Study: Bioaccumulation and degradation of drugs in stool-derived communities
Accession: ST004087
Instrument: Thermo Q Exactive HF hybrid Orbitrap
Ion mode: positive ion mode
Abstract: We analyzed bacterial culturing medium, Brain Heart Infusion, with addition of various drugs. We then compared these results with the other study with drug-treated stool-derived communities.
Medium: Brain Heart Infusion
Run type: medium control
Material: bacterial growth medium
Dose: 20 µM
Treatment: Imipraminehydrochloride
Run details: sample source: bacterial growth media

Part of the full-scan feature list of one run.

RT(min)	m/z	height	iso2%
1.84	92.0373	4.2e5	-
1.84	190.1074	2.1e6	-
1.84	156.1021	1.3e6	-
1.84	187.0867	7.3e5	-
1.84	247.1079	5.0e5	-
1.84	427.2551	4.3e5	-
1.84	217.0643	4.0e5	-
1.85	85.0765	3.7e6	-
1.85	214.1187	2.6e6	-
1.85	285.1599	1.7e6	-
1.85	208.1810	1.1e6	-
1.85	124.0758	5.8e5	-
1.85	89.0601	5.7e5	-
1.85	311.1061	5.5e5	-
1.85	95.0607	4.5e5	-
1.85	343.1656	4.4e5	-
1.85	193.1085	3.3e5	-
1.86	186.0762	2.5e6	-
1.86	180.1020	1.8e6	-
1.86	221.1285	6.9e5	-
1.86	212.1031	5.1e5	-
1.86	175.1192	3.9e5	-
1.86	98.0716	3.7e5	-
1.86	609.3610	3.7e5	-
1.86	247.1441	3.5e5	-
1.86	156.0769	4.6e6	-
1.86	230.1024	4.2e6	-
1.86	747.3716	2.2e6	12
1.86	158.0926	1.7e6	-
1.86	272.1284	8.7e5	-
1.86	469.2662	7.0e5	-
1.86	170.0925	5.4e5	-
1.86	128.0820	4.7e5	-
1.86	510.2926	4.6e5	-
1.86	267.1705	4.3e5	-
1.86	158.1541	4.2e5	-
1.86	249.1599	3.5e5	-
1.87	84.0813	3.8e6	-
1.87	197.1286	3.7e6	-
1.87	151.0754	2.1e6	-
1.87	168.1020	1.8e6	-
1.87	126.0551	5.8e5	-
1.87	313.2123	5.4e5	-
1.87	198.1126	5.1e5	-
1.87	154.1056	4.3e5	-
1.87	413.2396	4.3e5	-
1.87	248.1130	3.4e5	-
1.87	384.1881	3.3e5	-
1.88	328.1869	4.5e5	-
1.88	354.1659	4.2e5	-
1.89	293.1134	7.4e5	-
1.89	310.2126	7.0e5	-
1.89	130.0865	7.0e5	-
1.89	220.1082	5.8e5	-
1.89	199.1079	3.6e5	-
1.89	651.3717	3.4e5	-
1.89	385.2447	3.3e5	-
1.89	90.0554	4.1e6	-
1.89	176.0918	1.1e6	-
1.89	378.2390	9.4e5	-
1.89	261.1235	8.2e5	-
1.89	219.1129	5.5e5	-
1.89	200.1031	4.6e5	-
1.89	624.2463	4.4e5	-
1.89	307.1441	4.4e5	-
1.89	244.2022	4.2e5	-
1.89	521.2244	3.9e5	-
1.89	322.2127	3.9e5	-
1.89	126.0758	3.7e5	-
1.90	505.2298	2.4e6	-
1.90	542.2825	1.1e6	-
1.90	264.1133	1.1e6	-
1.90	155.0815	1.0e6	-
1.90	305.1497	8.6e5	-
1.90	586.3815	8.3e5	-
1.90	489.3076	7.9e5	-
1.90	590.2838	6.2e5	-
1.90	127.0868	5.2e5	-
1.90	331.1977	4.9e5	-
1.90	129.0660	4.6e5	-
1.90	136.0758	4.3e5	-
1.90	194.1176	4.1e5	-
1.90	202.1438	3.5e5	-
1.90	369.2136	3.5e5	-
1.91	269.1861	3.9e6	-
1.91	303.1704	2.2e6	-
1.91	275.1026	1.4e6	-
1.91	270.1449	1.1e6	-
1.91	455.3230	1.1e6	-
1.91	231.1339	1.0e6	-
1.91	271.1439	9.9e5	-
1.91	568.2979	9.6e5	-
1.91	182.0813	9.2e5	-
1.91	398.2401	9.0e5	-
1.91	347.1966	8.4e5	-
1.91	399.2240	8.2e5	-
1.91	416.3233	8.1e5	-
1.91	520.2406	8.0e5	-
1.91	274.1761	6.8e5	-
1.91	224.1282	6.4e5	-
